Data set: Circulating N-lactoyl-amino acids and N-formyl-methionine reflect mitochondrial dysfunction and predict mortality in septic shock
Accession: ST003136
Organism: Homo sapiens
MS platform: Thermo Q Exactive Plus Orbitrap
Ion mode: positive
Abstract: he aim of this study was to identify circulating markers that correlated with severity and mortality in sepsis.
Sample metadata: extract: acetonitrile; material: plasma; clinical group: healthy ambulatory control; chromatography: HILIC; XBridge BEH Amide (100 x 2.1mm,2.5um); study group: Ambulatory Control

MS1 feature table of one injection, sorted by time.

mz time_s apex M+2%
645.434 366 5.6e5 -
627.892 366 5.0e5 -
955.902 366 3.5e5 -
318.900 366 3.5e5 -
106.971 366 3.4e5 -
709.895 366 3.3e5 -
481.429 366 3.2e5 -
104.982 366 2.7e5 -
833.400 366 2.7e5 -
296.918 366 2.5e5 -
378.062 366 2.4e5 -
116.071 366 1.6e5 -
779.918 367 9.2e5 -
533.909 367 8.1e5 -
615.912 367 8.0e5 -
214.006 367 7.6e5 -
302.070 367 7.5e5 -
176.103 367 7.4e5 -
192.024 367 7.2e5 -
861.921 367 7.0e5 -
563.431 367 5.3e5 -
214.056 367 5.2e5 -
791.899 367 4.8e5 -
810.917 367 4.3e5 -
378.921 367 3.8e5 -
739.417 367 3.6e5 -
159.076 367 3.5e5 -
545.889 367 3.5e5 -
466.076 367 3.4e5 -
706.932 367 2.9e5 -
623.954 367 2.7e5 -
657.414 367 2.6e5 -
926.883 367 2.2e5 -
510.449 368 9.2e5 -
820.919 368 9.0e5 -
738.917 368 8.5e5 -
551.451 368 8.3e5 -
931.944 368 7.6e5 -
520.919 368 7.0e5 -
902.922 368 6.1e5 -
646.912 368 5.9e5 -
943.924 368 5.9e5 -
294.938 368 5.8e5 -
268.949 368 4.9e5 -
768.439 368 4.7e5 -
624.930 368 4.5e5 -
961.466 368 4.5e5 -
542.927 368 4.4e5 -
474.000 368 3.7e5 -
684.925 368 3.6e5 -
996.905 368 3.5e5 -
870.938 368 3.2e5 -
630.081 368 3.0e5 -
564.909 368 3.0e5 -
780.419 368 2.8e5 -
123.003 368 2.6e5 -
269.035 368 2.5e5 -
606.955 368 1.8e5 -
199.991 368 1.6e5 -
492.907 369 9.5e5 -
660.964 369 8.9e5 -
268.852 369 6.2e5 -
460.924 369 5.8e5 -
269.022 369 5.8e5 -
920.465 369 5.4e5 -
686.436 369 5.4e5 -
879.462 369 5.4e5 -
427.945 369 3.9e5 -
186.908 369 3.7e5 -
278.944 369 3.5e5 -
187.009 369 3.4e5 -
187.024 369 3.4e5 -
694.987 369 3.0e5 -
212.972 369 3.0e5 -
862.422 369 2.6e5 -
751.397 369 2.6e5 -
178.009 369 2.4e5 -
93.667 369 2.3e5 -
524.953 369 2.0e5 -
569.493 369 1.5e5 -
951.967 369 1.5e5 -
540.973 370 9.5e5 -
75.444 370 9.0e5 -
633.454 370 8.2e5 -
486.489 370 7.8e5 -
742.967 370 6.9e5 -
78.107 370 6.2e5 -
351.019 370 5.8e5 -
809.942 370 5.6e5 -
891.444 370 5.2e5 -
498.970 370 5.0e5 -
87.218 370 3.9e5 -
884.522 370 3.8e5 -
187.012 370 3.0e5 -
920.966 370 2.7e5 -
600.018 370 2.5e5 -
269.987 370 2.5e5 -
268.957 370 2.3e5 -
186.976 370 2.2e5 -
598.990 370 2.0e5 -
